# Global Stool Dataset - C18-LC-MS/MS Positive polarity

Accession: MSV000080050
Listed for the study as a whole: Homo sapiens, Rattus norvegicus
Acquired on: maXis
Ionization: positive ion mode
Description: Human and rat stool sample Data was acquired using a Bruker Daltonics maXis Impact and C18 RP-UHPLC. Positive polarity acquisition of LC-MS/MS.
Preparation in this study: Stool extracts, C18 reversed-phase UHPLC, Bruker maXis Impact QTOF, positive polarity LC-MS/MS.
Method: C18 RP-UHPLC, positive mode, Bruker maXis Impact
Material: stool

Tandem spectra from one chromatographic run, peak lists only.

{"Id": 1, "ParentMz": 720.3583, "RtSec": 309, "mz": [121.0273, 132.0845, 166.0853, 167.0842, 178.0831, 180.1035, 301.1516, 418.1322, 423.1709, 472.2066, 473.2101, 510.2244, 595.2779, 596.2684, 599.3047, 704.3339, 718.3488, 720.3539], "intensity": [9, 10, 13, 10, 10, 19, 10, 11, 9, 100, 40, 9, 10, 11, 9, 9, 10, 49]}

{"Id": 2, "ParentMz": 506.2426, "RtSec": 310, "mz": [105.0711, 116.0735, 126.0894, 128.0720, 156.0566, 164.1152, 166.0859, 168.0998, 169.0933, 180.0998, 202.0647, 226.0936, 239.0702, 257.0830, 275.1109, 305.1531, 384.1683, 391.1372], "intensity": [8, 7, 7, 7, 15, 7, 8, 8, 7, 56, 100, 7, 7, 13, 8, 9, 8, 7]}

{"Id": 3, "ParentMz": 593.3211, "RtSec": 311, "mz": [129.1023, 136.0740, 156.0741, 166.0822, 180.1018, 213.0885, 242.1418, 288.0984, 289.1135, 301.1455, 303.1708, 304.1729, 345.1380, 351.1532, 468.2540, 563.3107, 590.3147, 593.3224], "intensity": [48, 35, 41, 48, 100, 34, 37, 34, 36, 40, 43, 47, 46, 36, 34, 36, 43, 46]}

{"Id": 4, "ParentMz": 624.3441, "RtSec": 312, "mz": [331.9518, 343.1651, 393.9692, 413.9775, 455.9851, 466.2321, 467.2378, 468.2455, 475.9928, 477.9896, 540.0066, 541.0062, 558.0126, 591.3170, 592.3156, 622.0284], "intensity": [4, 5, 5, 6, 4, 20, 19, 8, 4, 5, 14, 4, 5, 5, 3, 100]}

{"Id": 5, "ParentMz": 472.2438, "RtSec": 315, "mz": [124.0754, 168.0640, 180.1014, 181.1049, 303.1702, 304.1743, 347.1603], "intensity": [7, 7, 100, 11, 21, 4, 18]}

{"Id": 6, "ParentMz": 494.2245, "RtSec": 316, "mz": [124.0716, 125.0001, 145.0990, 158.0960, 180.1026, 184.0737, 202.0848, 257.1401, 311.1566, 324.1284, 334.1345, 349.2086, 398.3389, 407.1873, 474.3661, 476.1625, 478.3013, 494.2257], "intensity": [5, 6, 5, 5, 22, 100, 14, 5, 6, 5, 5, 5, 11, 5, 5, 5, 6, 16]}

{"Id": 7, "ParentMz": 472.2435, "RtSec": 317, "mz": [124.0736, 168.0643, 168.0995, 170.0600, 180.1011, 181.1029, 182.1098, 303.1690, 347.1587, 348.1652], "intensity": [7, 5, 5, 4, 100, 9, 3, 16, 19, 4]}

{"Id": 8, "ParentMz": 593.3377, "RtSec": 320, "mz": [271.1443, 285.1593, 343.1679, 344.1748, 345.1762, 346.1785, 466.2330, 467.2401, 468.2498, 469.2558, 470.2594, 591.3182, 593.3353], "intensity": [3, 4, 100, 98, 36, 5, 7, 6, 33, 26, 7, 14, 36]}

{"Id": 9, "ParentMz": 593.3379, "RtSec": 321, "mz": [285.1590, 343.1682, 344.1746, 345.1762, 346.1782, 466.2331, 467.2402, 468.2496, 469.2555, 470.2596, 591.3189, 593.3353], "intensity": [3, 100, 92, 33, 4, 7, 7, 28, 23, 6, 22, 34]}

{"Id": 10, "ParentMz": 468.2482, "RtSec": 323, "mz": [110.0692, 112.0837, 133.1005, 145.1030, 157.0790, 180.1016, 229.1327, 252.1789, 282.1210, 303.1693, 315.1292, 325.1842, 343.1310, 343.1633, 344.1595, 346.1339, 347.1559, 422.3028], "intensity": [10, 6, 7, 7, 7, 100, 6, 6, 6, 14, 6, 8, 12, 8, 6, 6, 14, 10]}

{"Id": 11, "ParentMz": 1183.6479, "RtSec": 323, "mz": [343.1650, 344.1667, 466.2366, 467.2345, 468.2464, 469.2578, 470.2541, 591.3175, 592.3182, 593.3331, 594.3328, 595.3467, 596.3539], "intensity": [12, 6, 3, 6, 4, 7, 4, 100, 42, 80, 21, 40, 8]}

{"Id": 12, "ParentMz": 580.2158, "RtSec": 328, "mz": [126.0925, 149.0619, 166.0820, 167.0703, 177.0608, 180.1002, 201.1183, 209.0816, 219.0725, 251.0859, 252.0990, 253.1010, 280.1555, 304.1709, 311.1725, 312.1768, 344.1702, 455.2004], "intensity": [18, 13, 15, 24, 14, 42, 19, 16, 13, 19, 54, 18, 15, 14, 100, 14, 17, 18]}
